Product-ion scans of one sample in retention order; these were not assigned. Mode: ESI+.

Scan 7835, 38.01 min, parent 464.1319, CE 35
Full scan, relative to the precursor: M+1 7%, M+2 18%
135.142 126
177.088 83
193.058 75
194.018 427
195.220 345
208.173 167
209.116 431
222.991 175
243.749 94
262.079 146
302.957 128
309.185 105
323.294 84
332.353 134
336.364 123
349.660 111
353.396 196
361.767 121
371.271 96
372.011 93
401.657 92
405.268 205
408.961 143
410.150 140
417.240 109
420.987 92
427.753 174
432.862 145
434.938 168
435.909 110
436.928 117
445.251 999
446.398 411
447.417 120
449.014 827
454.901 172

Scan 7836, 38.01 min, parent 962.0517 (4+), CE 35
360.076 73
473.139 129
572.118 126
735.068 46
746.017 79
783.657 34
817.321 138
834.417 42
835.998 51
846.528 204
879.473 472
916.571 28
917.177 315
918.471 44
1003.934 229
1037.218 76
1037.840 109
1085.673 91
1091.945 999
1093.090 70
1095.679 36
1096.356 90
1097.446 54
1118.263 120
1119.203 96
1124.989 602
1156.397 42
1162.503 87
1163.160 31
1186.319 63
1209.161 97
1210.263 47
1269.085 59
1308.291 54
1374.931 35
1395.412 27

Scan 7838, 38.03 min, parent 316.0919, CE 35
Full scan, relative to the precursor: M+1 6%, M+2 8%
133.149 78
135.070 85
151.066 37
169.152 35
194.222 41
200.155 39
212.009 57
214.271 41
218.204 70
221.155 48
223.236 92
224.095 122
242.303 50
244.210 41
250.733 34
252.215 33
259.164 92
261.040 594
261.949 47
269.981 41
272.106 100
272.917 151
274.296 48
274.946 98
280.042 64
284.340 67
285.238 49
286.771 78
288.282 65
293.874 35
294.785 116
298.158 999
307.007 143
307.906 77
309.106 37
314.257 58

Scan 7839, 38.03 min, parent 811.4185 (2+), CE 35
308.251 50
421.394 21
439.176 32
456.164 38
538.277 21
666.120 226
667.156 39
671.097 20
679.778 512
680.537 572
681.625 40
682.886 24
714.057 21
722.606 189
723.580 50
727.593 65
736.375 958
737.048 999
737.907 84
780.310 21
788.154 258
789.137 57
793.147 120
794.007 56
801.801 155
994.469 59
995.633 35
1065.524 129
1066.542 49
1164.531 292
1165.577 138
1166.675 46
1221.599 108
1222.626 59
1223.564 44
1358.728 26

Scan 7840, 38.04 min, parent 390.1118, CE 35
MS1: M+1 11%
148.966 118
151.068 73
166.910 47
195.118 51
206.166 91
216.226 137
246.978 94
249.294 111
254.048 102
260.268 69
274.206 112
290.350 49
298.246 97
305.078 53
308.018 999
314.946 111
321.917 282
330.146 78
334.143 99
335.063 51
343.411 72
346.012 79
347.073 94
348.077 222
349.192 258
353.291 62
361.140 54
362.250 124
362.862 85
363.950 116
371.446 180
372.344 492
374.858 407
376.048 122
380.976 356
381.970 126

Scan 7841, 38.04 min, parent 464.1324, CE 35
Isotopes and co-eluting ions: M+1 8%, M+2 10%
135.175 131
159.106 272
195.160 601
208.144 198
209.152 214
209.980 106
223.271 82
254.076 195
269.051 126
296.336 85
297.133 150
297.840 140
326.403 88
335.131 106
339.800 73
343.390 86
346.851 84
348.992 75
365.108 92
367.207 97
392.061 153
400.704 114
404.960 80
406.484 142
409.188 116
418.282 358
421.085 225
422.897 92
427.270 242
428.456 129
433.687 108
440.411 108
442.872 112
445.470 999
446.403 695
447.358 125

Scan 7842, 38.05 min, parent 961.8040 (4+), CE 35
359.964 85
472.991 128
572.212 125
735.069 36
746.050 26
783.763 49
817.281 147
834.336 45
836.197 73
846.340 223
873.281 30
879.432 524
917.130 377
1003.722 244
1004.485 26
1037.465 234
1038.217 26
1085.833 83
1089.872 25
1091.891 999
1093.305 67
1096.209 135
1097.202 25
1118.118 71
1118.948 180
1124.921 727
1125.839 66
1126.918 27
1156.807 33
1162.589 133
1186.315 114
1209.210 109
1268.935 35
1308.250 99
1309.596 52
1318.622 44

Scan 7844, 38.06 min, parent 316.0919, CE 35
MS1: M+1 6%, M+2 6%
129.056 53
133.026 170
150.835 78
151.915 61
172.989 83
215.174 160
216.223 55
217.233 62
223.144 124
224.174 133
232.278 87
243.817 110
247.138 155
248.769 77
250.997 61
255.127 83
257.239 181
259.191 113
261.062 713
264.978 53
270.332 71
273.073 275
274.288 118
274.992 168
280.224 269
282.224 81
286.113 120
288.185 65
288.892 86
290.759 56
298.190 999
299.219 169
299.985 81
307.160 494
307.919 130
308.804 148

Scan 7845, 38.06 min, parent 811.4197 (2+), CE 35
308.157 28
456.250 24
666.101 158
667.061 25
680.087 446
681.014 117
722.687 149
723.608 35
727.709 46
736.609 999
737.585 175
788.127 160
789.129 41
792.819 32
793.420 46
794.076 27
801.734 72
994.493 41
1065.530 78
1066.621 31
1067.538 22
1164.581 163
1165.562 113
1166.510 34
1221.577 74
1222.527 37

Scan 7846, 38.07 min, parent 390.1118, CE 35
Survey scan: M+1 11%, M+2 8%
137.060 91
149.119 86
164.186 131
165.071 94
166.198 66
183.025 67
253.293 107
254.896 134
262.141 70
263.762 80
273.798 146
284.214 106
293.891 53
298.044 90
302.814 56
305.047 66
308.093 999
318.193 120
321.149 58
322.119 176
332.031 48
335.166 76
341.364 82
344.127 154
348.139 142
348.951 253
353.857 76
357.167 50
361.729 322
369.178 65
371.282 251
372.268 743
374.894 230
375.977 458
386.244 56
387.284 85

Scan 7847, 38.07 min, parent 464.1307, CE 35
149.165 146
159.155 143
177.058 161
191.098 67
195.046 789
208.010 104
209.073 265
210.242 65
212.998 65
226.978 89
267.754 85
296.799 114
341.317 64
350.190 56
353.231 157
354.108 100
361.067 186
368.193 76
373.983 79
380.092 63
382.918 68
389.188 158
405.174 233
407.114 191
408.124 200
408.948 149
416.133 58
418.158 120
419.730 69
422.946 221
427.513 199
445.345 999
446.341 345
448.922 178
455.210 424
459.720 97

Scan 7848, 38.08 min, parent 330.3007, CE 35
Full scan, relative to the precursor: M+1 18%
256.274 28
286.131 21
294.350 273
312.299 999

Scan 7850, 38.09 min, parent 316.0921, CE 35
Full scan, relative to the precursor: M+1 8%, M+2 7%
115.975 23
119.966 27
123.023 41
132.108 20
133.041 58
150.893 79
173.007 26
199.020 33
201.238 23
222.010 29
224.100 198
235.939 31
244.931 38
248.268 42
250.116 50
254.227 57
256.207 37
259.852 25
260.933 365
270.113 28
270.884 27
273.050 207
274.099 45
274.992 132
278.097 24
279.112 134
280.213 184
284.352 25
286.188 39
288.122 241
295.369 47
298.332 999
303.703 23
308.290 82

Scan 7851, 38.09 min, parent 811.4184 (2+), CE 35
308.083 33
456.241 21
555.392 20
665.825 80
666.577 75
671.612 25
680.111 516
681.037 120
722.688 124
723.689 25
727.860 54
728.522 21
736.600 999
737.636 138
788.190 167
789.004 28
792.703 33
793.564 74
801.712 70
994.558 31
1065.505 65
1066.539 42
1164.569 155
1165.586 87
1166.492 32
1221.591 63
1222.609 41

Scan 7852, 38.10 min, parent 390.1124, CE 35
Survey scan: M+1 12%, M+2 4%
149.172 70
164.147 217
165.124 81
220.061 70
225.042 97
253.228 88
282.173 64
289.141 110
290.178 116
297.805 149
308.022 999
308.772 68
320.081 56
321.880 131
337.368 66
339.127 83
340.118 66
344.366 117
348.169 105
349.196 161
355.416 97
358.364 67
361.224 62
362.418 69
363.801 283
365.282 183
366.819 91
371.239 306
371.852 235
372.457 667
374.286 188
375.162 184
376.002 292
380.441 195
382.942 72
386.657 62

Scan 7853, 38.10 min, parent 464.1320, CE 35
135.174 132
149.132 145
159.088 129
177.060 114
193.231 95
195.102 680
209.005 564
211.059 268
220.124 84
224.254 89
286.015 138
296.216 173
303.178 101
313.332 92
318.211 75
331.699 74
336.234 203
365.234 148
366.244 91
371.248 103
372.034 95
375.229 151
418.269 111
420.040 113
421.368 96
422.151 139
423.043 161
427.286 240
433.301 116
435.321 132
440.094 87
445.396 999
446.308 569
447.050 222
449.047 291
455.330 127

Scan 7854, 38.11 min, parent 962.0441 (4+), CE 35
360.047 95
473.155 144
572.070 166
735.014 32
783.586 47
817.362 132
834.490 62
836.244 107
846.457 223
879.376 567
917.042 244
917.973 51
1003.875 228
1037.444 182
1038.138 46
1085.707 64
1086.423 45
1091.297 46
1091.926 999
1093.095 60
1096.171 98
1097.204 56
1118.318 111
1119.100 98
1124.933 734
1126.337 46
1162.570 171
1163.539 36
1186.298 34
1209.291 177
1210.338 78
1225.679 32
1269.003 96
1307.901 44
1308.712 59
1318.808 56

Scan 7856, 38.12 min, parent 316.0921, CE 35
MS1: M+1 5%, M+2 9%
133.056 34
134.143 26
134.968 26
143.143 28
151.005 82
175.148 40
190.222 42
192.198 32
217.183 60
220.098 37
224.263 38
230.181 31
244.224 52
246.275 56
257.318 42
259.310 59
260.990 329
264.916 30
272.907 116
274.230 38
275.154 29
278.059 27
279.121 44
280.315 160
284.230 47
287.208 53
288.084 75
292.790 36
295.779 39
298.180 999
299.180 44
300.295 36
302.242 35
307.081 33
308.273 27
313.951 27

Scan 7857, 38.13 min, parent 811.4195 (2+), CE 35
308.257 40
456.246 35
538.344 39
626.265 26
666.070 184
666.938 32
679.837 496
680.571 422
681.413 46
722.601 229
723.646 47
727.674 74
728.610 54
736.379 999
737.058 878
738.007 55
780.334 23
788.126 312
789.035 94
792.655 32
793.605 129
794.430 22
801.365 34
802.085 81
994.452 55
995.510 43
1065.480 105
1066.534 89
1164.566 272
1165.566 163
1166.531 50
1221.584 108
1222.593 89
1358.626 30

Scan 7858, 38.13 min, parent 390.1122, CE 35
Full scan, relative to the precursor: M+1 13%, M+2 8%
152.193 63
165.159 341
165.867 65
172.948 106
178.167 122
208.090 92
247.005 62
252.206 140
269.862 117
278.053 62
287.890 173
288.982 102
292.318 97
296.927 94
299.260 75
307.954 975
319.811 169
320.820 150
322.036 211
331.358 101
333.736 65
343.314 135
344.161 143
346.253 247
347.234 175
349.030 443
353.978 148
357.372 122
358.227 175
365.093 68
368.195 288
372.260 999
374.142 181
375.142 330
375.894 646
380.838 426

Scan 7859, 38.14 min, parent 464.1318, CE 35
193.080 108
195.082 684
209.085 155
211.086 118
213.053 92
215.035 75
221.238 105
223.218 110
227.137 138
232.972 99
251.153 81
293.770 111
301.883 79
364.397 372
379.398 123
393.878 293
399.433 304
400.238 103
401.204 75
408.105 131
408.941 143
417.355 184
418.155 294
423.068 557
428.333 135
432.350 267
433.367 86
436.036 128
438.134 129
438.911 159
441.110 148
445.392 742
446.350 999
447.202 154
455.379 108
456.878 85

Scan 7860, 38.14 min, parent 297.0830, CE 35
281.009 999

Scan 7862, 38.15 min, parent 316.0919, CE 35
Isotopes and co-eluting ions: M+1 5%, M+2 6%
106.973 25
151.052 70
158.145 28
158.927 27
174.198 33
181.170 50
185.178 43
187.055 39
195.238 62
213.219 61
221.170 31
222.977 53
224.049 88
231.024 63
237.989 63
238.957 51
244.219 62
245.136 72
251.064 125
254.750 50
256.323 27
259.292 36
260.966 708
262.026 98
269.329 39
270.331 137
272.979 84
274.975 159
278.202 43
280.140 172
284.906 105
298.339 999
300.144 89
306.330 85
307.742 349
312.757 53

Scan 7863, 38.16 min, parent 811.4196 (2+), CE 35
308.240 37
421.210 25
439.195 29
538.365 28
665.895 122
666.621 106
680.118 810
681.101 140
722.620 190
723.441 42
727.823 64
728.566 43
736.348 999
737.078 996
738.026 52
780.377 23
788.090 358
789.113 80
792.695 43
793.531 139
794.620 23
801.803 112
994.479 56
995.531 33
1065.461 123
1066.519 112
1067.516 25
1164.545 267
1165.605 158
1166.602 59
1221.615 99
1222.599 70
1223.567 27
1358.727 20

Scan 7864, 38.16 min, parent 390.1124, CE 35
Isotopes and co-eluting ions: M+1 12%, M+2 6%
133.091 39
149.142 132
150.077 118
167.048 112
168.155 39
206.955 34
223.137 115
224.241 83
261.271 57
267.233 25
282.141 243
291.281 43
296.842 474
297.962 999
301.976 42
305.119 49
308.076 468
316.168 44
321.787 191
326.040 37
334.010 54
341.325 179
344.220 150
346.043 37
348.132 58
349.175 75
349.820 52
361.420 53
362.322 156
363.451 40
364.296 78
366.813 104
368.907 43
372.314 480
376.262 62
380.755 86

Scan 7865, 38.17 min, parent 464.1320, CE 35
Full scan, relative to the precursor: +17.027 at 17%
149.164 233
150.131 166
158.955 110
191.055 129
192.975 367
194.102 215
195.027 899
209.048 385
213.179 103
286.046 284
339.172 111
346.221 248
347.152 113
353.256 155
363.001 117
364.336 259
365.302 354
404.186 153
406.156 178
417.340 398
418.152 280
419.215 203
421.104 374
421.754 126
423.343 763
424.937 208
426.790 268
427.983 415
435.314 136
436.198 574
441.122 364
444.228 113
445.182 999
445.995 978
455.289 193
456.655 145

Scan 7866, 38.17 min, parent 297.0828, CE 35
281.076 999

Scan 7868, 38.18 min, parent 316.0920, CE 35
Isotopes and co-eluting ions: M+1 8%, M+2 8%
133.170 102
134.156 27
184.058 27
186.186 32
190.219 52
203.039 21
213.266 44
217.097 22
223.778 62
227.090 22
248.209 22
250.006 25
255.025 31
259.778 24
261.111 260
262.866 31
267.203 37
273.163 135
275.249 61
279.134 87
280.174 79
281.149 44
284.297 199
285.223 59
288.275 104
294.071 66
297.330 132
298.019 999
299.059 92
302.309 86
303.696 29
307.276 62
307.988 46
309.177 57

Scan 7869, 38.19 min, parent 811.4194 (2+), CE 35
456.280 21
666.118 122
666.954 23
680.096 491
681.036 96
722.618 110
723.545 21
727.700 45
736.576 999
737.536 179
788.143 180
789.168 49
793.450 90
801.741 60
994.470 34
995.459 21
1065.479 64
1066.619 44
1164.613 141
1165.628 78
1166.530 30
1221.582 60
1222.636 34

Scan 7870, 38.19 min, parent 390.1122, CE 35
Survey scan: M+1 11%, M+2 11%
163.953 123
217.234 54
224.075 80
245.294 89
248.279 68
255.144 75
269.214 72
281.919 80
295.240 62
297.782 235
303.074 172
307.980 999
308.971 52
318.096 70
329.059 52
330.242 137
332.115 109
333.079 112
333.860 328
341.171 57
349.108 262
352.123 93
354.109 70
359.080 121
360.141 92
361.883 111
362.778 63
364.083 56
366.739 154
370.354 94
371.427 128
372.346 772
373.141 68
375.123 383
376.122 314
380.970 98

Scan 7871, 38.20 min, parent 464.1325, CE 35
149.143 162
177.170 148
193.174 60
195.041 470
196.078 102
209.090 280
228.265 93
255.292 116
332.220 95
346.060 72
347.083 128
351.993 67
352.831 99
354.212 64
359.875 80
364.192 65
364.954 128
371.159 123
383.770 146
394.831 77
400.362 175
405.194 104
416.843 106
418.192 325
422.923 284
427.159 104
427.886 103
432.396 212
435.410 250
439.122 186
445.400 999
446.422 251
447.927 79
448.853 288
450.003 201
456.834 152

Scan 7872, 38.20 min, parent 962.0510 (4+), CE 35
360.075 96
473.033 120
572.069 118
735.036 52
745.928 25
783.693 32
817.333 150
834.336 37
836.130 66
846.126 71
846.728 74
879.399 423
880.476 47
917.008 342
1003.729 306
1037.491 202
1085.756 62
1091.846 999
1093.327 34
1094.244 32
1096.056 95
1097.208 42
1118.433 90
1119.171 82
1124.710 457
1125.372 131
1126.681 32
1162.463 133
1163.162 42
1186.312 57
1209.202 126
1210.331 26
1269.006 40
1308.378 77
1309.302 31
1318.526 70

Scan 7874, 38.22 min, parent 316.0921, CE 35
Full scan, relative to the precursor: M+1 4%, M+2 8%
94.930 37
132.942 88
134.123 52
135.136 26
150.036 29
151.123 87
152.961 28
193.911 39
201.230 38
202.231 37
224.004 104
246.234 49
249.036 24
251.195 87
252.819 29
256.729 80
258.064 104
259.991 28
261.041 413
267.085 34
268.180 36
270.194 121
272.087 33
273.244 128
274.242 119
275.085 143
279.115 63
283.134 65
286.222 85
287.273 29
288.199 77
297.353 223
298.205 999
299.064 53
300.218 81
306.334 25

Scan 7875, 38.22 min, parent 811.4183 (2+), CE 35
308.196 28
421.201 21
456.267 27
538.368 25
666.086 193
666.965 50
679.853 446
680.538 401
681.443 29
722.666 209
723.487 27
728.062 67
736.302 948
737.034 999
737.994 57
780.382 22
788.094 282
789.164 78
792.718 39
793.647 142
794.590 20
801.437 33
802.091 77
994.368 64
995.525 34
1065.557 124
1066.542 69
1067.476 22
1136.713 21
1164.546 234
1165.604 153
1166.652 52
1221.587 98
1222.559 67
1223.521 20
1358.712 21

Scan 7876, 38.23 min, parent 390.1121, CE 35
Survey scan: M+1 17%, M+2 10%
164.066 420
165.171 305
178.152 95
208.213 92
254.026 111
254.818 121
263.135 116
275.900 111
300.077 122
302.111 101
308.018 938
318.253 170
319.092 244
322.000 90
329.691 97
332.374 87
333.292 82
334.387 114
340.745 103
343.111 173
344.065 175
345.168 143
345.988 181
349.144 863
351.092 137
354.150 109
358.388 106
359.783 173
361.713 566
362.686 170
366.988 110
371.355 741
372.342 999
374.148 177
374.964 333
376.033 317

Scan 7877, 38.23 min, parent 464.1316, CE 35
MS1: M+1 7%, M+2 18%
149.139 170
177.223 246
194.051 173
195.146 880
209.039 120
211.128 218
283.255 153
288.146 161
291.222 130
297.288 105
335.263 140
340.338 120
343.104 192
344.288 100
371.193 185
372.071 120
407.404 142
409.014 129
413.213 92
416.102 130
416.963 188
418.195 103
422.694 144
423.310 146
428.379 136
433.219 134
435.854 230
440.221 118
443.412 210
445.395 999
446.094 713
446.746 106
447.965 226
448.803 191
454.766 293
459.832 105

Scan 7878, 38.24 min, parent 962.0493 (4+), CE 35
359.995 107
473.023 113
572.169 171
735.013 24
746.148 40
817.552 106
834.419 53
836.149 60
846.423 129
879.429 529
917.132 340
1003.837 231
1037.595 229
1079.961 26
1085.942 120
1091.921 999
1093.340 62
1095.000 26
1096.168 119
1097.302 58
1118.354 130
1119.059 150
1124.929 726
1126.174 39
1156.767 25
1162.738 151
1175.010 30
1186.307 56
1209.320 161
1210.291 44
1225.575 25
1268.979 26
1308.450 58
1318.633 56
1375.150 26
1395.301 24

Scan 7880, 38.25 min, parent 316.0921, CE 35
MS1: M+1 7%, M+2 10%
133.045 27
134.979 70
145.107 42
152.139 50
158.924 35
176.123 41
198.993 32
214.899 32
223.108 39
224.229 93
238.242 28
244.206 53
250.741 118
255.228 52
257.035 40
258.082 76
259.086 41
260.298 80
261.085 345
269.338 96
270.230 27
273.031 96
273.896 30
279.790 33
284.128 83
287.243 104
288.106 38
288.950 44
290.106 27
290.984 37
294.255 99
298.147 999
302.139 31
303.715 76
307.087 204
307.998 137

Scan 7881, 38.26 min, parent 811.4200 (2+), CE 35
308.274 59
421.271 22
439.229 35
456.311 36
538.306 37
555.263 30
657.574 23
665.811 152
666.583 156
671.185 27
680.071 943
681.000 156
722.679 202
723.454 77
727.692 78
728.416 27
736.361 957
737.069 999
737.951 48
788.117 357
789.128 65
792.853 53
793.665 121
801.796 128
994.430 54
995.539 31
1065.445 142
1066.543 86
1137.463 21
1164.517 281
1165.565 183
1166.486 64
1221.551 122
1222.558 90
1223.630 27
1358.611 23

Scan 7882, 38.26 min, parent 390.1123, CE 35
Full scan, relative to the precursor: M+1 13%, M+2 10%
119.127 125
137.996 110
164.023 114
165.181 121
271.328 65
275.730 121
283.291 67
298.110 169
299.125 101
307.989 999
312.334 65
316.772 103
334.124 177
335.037 219
343.112 173
344.092 86
344.884 109
345.994 94
346.847 113
347.923 93
349.306 230
353.317 53
354.039 167
358.403 69
361.229 56
366.795 145
368.741 167
369.430 123
371.349 212
372.448 663
374.313 180
374.977 292
375.909 125
380.873 115
382.194 203
387.988 90

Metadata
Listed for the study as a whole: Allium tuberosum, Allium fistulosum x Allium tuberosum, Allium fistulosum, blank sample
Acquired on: LTQ-FT (Thermo Fisher Scientific)
This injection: organism: Allium tuberosum; tissue: leaf; cultivar: Kinumidori
Data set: Comaparaive metabolite analysis of three Allium species
Repository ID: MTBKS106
